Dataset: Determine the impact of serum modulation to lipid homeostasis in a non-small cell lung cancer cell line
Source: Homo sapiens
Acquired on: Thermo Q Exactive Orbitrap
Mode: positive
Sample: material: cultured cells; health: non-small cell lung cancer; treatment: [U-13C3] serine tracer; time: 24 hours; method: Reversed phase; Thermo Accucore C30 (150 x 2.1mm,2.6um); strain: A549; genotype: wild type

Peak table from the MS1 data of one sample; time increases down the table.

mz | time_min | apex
701.661 | 22.09 | 8.3e4
1325.864 | 22.11 | 2.3e5
355.368 | 22.11 | 9.4e4
942.753 | 22.12 | 1.4e5
912.741 | 22.12 | 7.7e4
1326.365 | 22.13 | 1.6e5
545.540 | 22.13 | 9.6e4
1322.364 | 22.13 | 8.4e4
710.665 | 22.15 | 9.7e4
486.456 | 22.16 | 4.6e5
730.685 | 22.16 | 2.4e5
752.621 | 22.16 | 2.3e5
522.560 | 22.16 | 1.1e5
756.701 | 22.17 | 5.1e5
500.472 | 22.17 | 4.3e5
832.884 | 22.17 | 1.7e5
761.655 | 22.17 | 8.1e4
870.738 | 22.17 | 8.0e4
778.636 | 22.18 | 4.4e5
871.677 | 22.18 | 1.1e5
566.572 | 22.18 | 8.3e4
910.257 | 22.18 | 8.0e4
840.707 | 22.20 | 4.3e5
633.629 | 22.20 | 1.2e5
897.693 | 22.21 | 1.1e5
726.660 | 22.21 | 9.4e4
861.754 | 22.23 | 9.4e4
1359.876 | 22.24 | 1.9e5
892.739 | 22.25 | 6.1e5
844.738 | 22.25 | 1.5e5
886.726 | 22.26 | 1.7e5
856.717 | 22.27 | 1.0e5
724.717 | 22.28 | 8.3e4
322.176 | 22.28 | 8.2e4
968.770 | 22.29 | 1.9e5
682.698 | 22.30 | 1.3e5
742.691 | 22.30 | 1.1e5
680.691 | 22.30 | 8.5e4
942.753 | 22.31 | 8.6e4
768.707 | 22.32 | 2.0e5
918.754 | 22.32 | 1.7e5
582.563 | 22.34 | 1.0e5
1396.885 | 22.34 | 8.6e4
549.416 | 22.35 | 7.8e4
614.572 | 22.37 | 9.0e4
908.235 | 22.38 | 8.2e4
384.193 | 22.40 | 8.7e4
842.723 | 22.41 | 1.2e5
755.652 | 22.45 | 1.8e5
689.643 | 22.45 | 8.1e4
750.697 | 22.46 | 5.9e5
729.636 | 22.46 | 2.8e5
451.414 | 22.46 | 1.2e5
843.726 | 22.47 | 9.1e4
745.708 | 22.48 | 2.9e5
880.741 | 22.48 | 9.8e4
771.646 | 22.49 | 1.7e5
999.740 | 22.49 | 1.5e5
927.760 | 22.49 | 1.4e5
906.754 | 22.50 | 1.1e5
798.666 | 22.50 | 1.0e5
973.725 | 22.51 | 2.0e5
533.528 | 22.51 | 1.0e5
745.631 | 22.52 | 1.5e5
819.726 | 22.53 | 3.0e5
926.757 | 22.53 | 2.2e5
897.757 | 22.53 | 9.2e4
772.650 | 22.53 | 9.0e4
797.663 | 22.54 | 1.6e5
311.294 | 22.54 | 1.6e5
559.557 | 22.54 | 7.7e4
823.678 | 22.55 | 9.6e4
818.723 | 22.56 | 5.8e5
870.740 | 22.56 | 2.0e5
617.547 | 22.56 | 1.6e5
868.738 | 22.59 | 2.6e5
628.373 | 22.59 | 1.2e5
689.643 | 22.60 | 7.7e4
725.684 | 22.61 | 4.2e5
663.628 | 22.62 | 1.6e5
425.398 | 22.62 | 1.6e5
889.787 | 22.62 | 8.5e4
703.620 | 22.63 | 3.9e5
313.273 | 22.64 | 1.0e5
866.780 | 22.64 | 9.2e4
639.628 | 22.65 | 1.1e5
656.655 | 22.67 | 9.0e4
661.611 | 22.67 | 8.9e4
589.602 | 22.68 | 1.4e5
846.754 | 22.68 | 9.1e4
1001.756 | 22.71 | 9.5e4
874.931 | 22.72 | 1.1e5
944.770 | 22.72 | 2.7e5
975.741 | 22.73 | 1.2e5
908.235 | 22.75 | 9.1e4
896.708 | 22.75 | 8.2e4
806.667 | 22.76 | 6.0e5
922.724 | 22.76 | 1.2e5
1378.325 | 22.76 | 1.1e5
789.688 | 22.76 | 9.5e4
915.800 | 22.76 | 9.3e4
1314.313 | 22.76 | 7.9e4
500.472 | 22.77 | 2.9e5
491.373 | 22.77 | 8.8e4
591.225 | 22.77 | 8.8e4
925.725 | 22.78 | 5.8e5
845.741 | 22.78 | 1.9e5
941.698 | 22.78 | 1.5e5
889.785 | 22.78 | 1.4e5
587.311 | 22.78 | 8.8e4
528.373 | 22.78 | 8.2e4
919.832 | 22.78 | 7.7e4
902.748 | 22.79 | 2.8e5
949.804 | 22.79 | 1.7e5
923.728 | 22.79 | 8.9e4
628.586 | 22.79 | 7.9e4
908.748 | 22.80 | 4.6e5
915.683 | 22.80 | 3.0e5
807.725 | 22.80 | 1.6e5
549.487 | 22.80 | 8.7e4
453.238 | 22.80 | 8.3e4
863.691 | 22.81 | 6.0e5
780.707 | 22.81 | 2.6e5
890.788 | 22.81 | 9.0e4
873.693 | 22.82 | 4.1e5
901.647 | 22.82 | 1.4e5
889.667 | 22.82 | 1.2e5
806.723 | 22.83 | 2.6e5
754.691 | 22.83 | 2.5e5
602.589 | 22.83 | 8.9e4
844.738 | 22.85 | 3.4e5
1027.770 | 22.86 | 8.4e4
550.592 | 22.87 | 1.6e5
832.738 | 22.89 | 1.5e5
1001.757 | 22.89 | 1.0e5
884.754 | 22.89 | 8.0e4
951.740 | 22.90 | 1.3e5
951.805 | 22.90 | 8.3e4
801.693 | 22.92 | 8.8e4
833.741 | 22.93 | 9.5e4
738.696 | 22.97 | 8.2e4
770.723 | 22.98 | 4.2e5
712.680 | 22.99 | 1.2e5
446.119 | 22.99 | 7.7e4
902.725 | 23.05 | 1.2e5
1018.785 | 23.05 | 8.2e4
460.275 | 23.05 | 8.0e4
875.707 | 23.07 | 1.2e5
934.785 | 23.09 | 5.3e5
763.606 | 23.10 | 9.2e4
841.668 | 23.11 | 2.5e5
575.501 | 23.11 | 1.4e5
913.724 | 23.11 | 8.7e4
852.712 | 23.12 | 3.0e5
867.683 | 23.12 | 1.4e5
547.471 | 23.12 | 1.1e5
849.772 | 23.13 | 2.7e5
875.788 | 23.13 | 1.5e5
1003.772 | 23.13 | 1.1e5
549.487 | 23.14 | 2.6e5
815.652 | 23.14 | 2.1e5
925.791 | 23.14 | 1.9e5
908.235 | 23.14 | 8.3e4
521.456 | 23.15 | 1.7e5
523.471 | 23.16 | 2.1e5
882.754 | 23.16 | 1.8e5
972.801 | 23.17 | 5.9e5
773.662 | 23.17 | 4.7e5
899.774 | 23.17 | 2.7e5
789.637 | 23.17 | 1.2e5
495.441 | 23.17 | 1.1e5
550.490 | 23.17 | 1.1e5
977.756 | 23.17 | 8.1e4
996.800 | 23.18 | 2.1e5
797.741 | 23.18 | 1.6e5
851.709 | 23.19 | 5.4e5
927.739 | 23.19 | 3.1e5
762.604 | 23.19 | 1.5e5
943.715 | 23.19 | 8.8e4
1058.294 | 23.19 | 8.8e4
858.754 | 23.19 | 8.5e4
952.775 | 23.19 | 8.1e4
868.686 | 23.20 | 8.1e4
903.727 | 23.21 | 1.0e5
464.130 | 23.21 | 7.7e4
901.722 | 23.22 | 1.9e5
1055.797 | 23.22 | 1.5e5
960.798 | 23.23 | 7.9e4
561.560 | 23.25 | 8.7e4
1024.831 | 23.28 | 3.4e5
610.595 | 23.29 | 7.8e4
549.416 | 23.30 | 9.7e4
757.668 | 23.33 | 2.7e5
731.652 | 23.34 | 3.9e5
453.430 | 23.34 | 1.7e5
691.659 | 23.35 | 1.3e5
986.814 | 23.35 | 8.3e4
1050.846 | 23.37 | 2.1e5
603.534 | 23.39 | 9.0e4
972.800 | 23.40 | 3.1e5
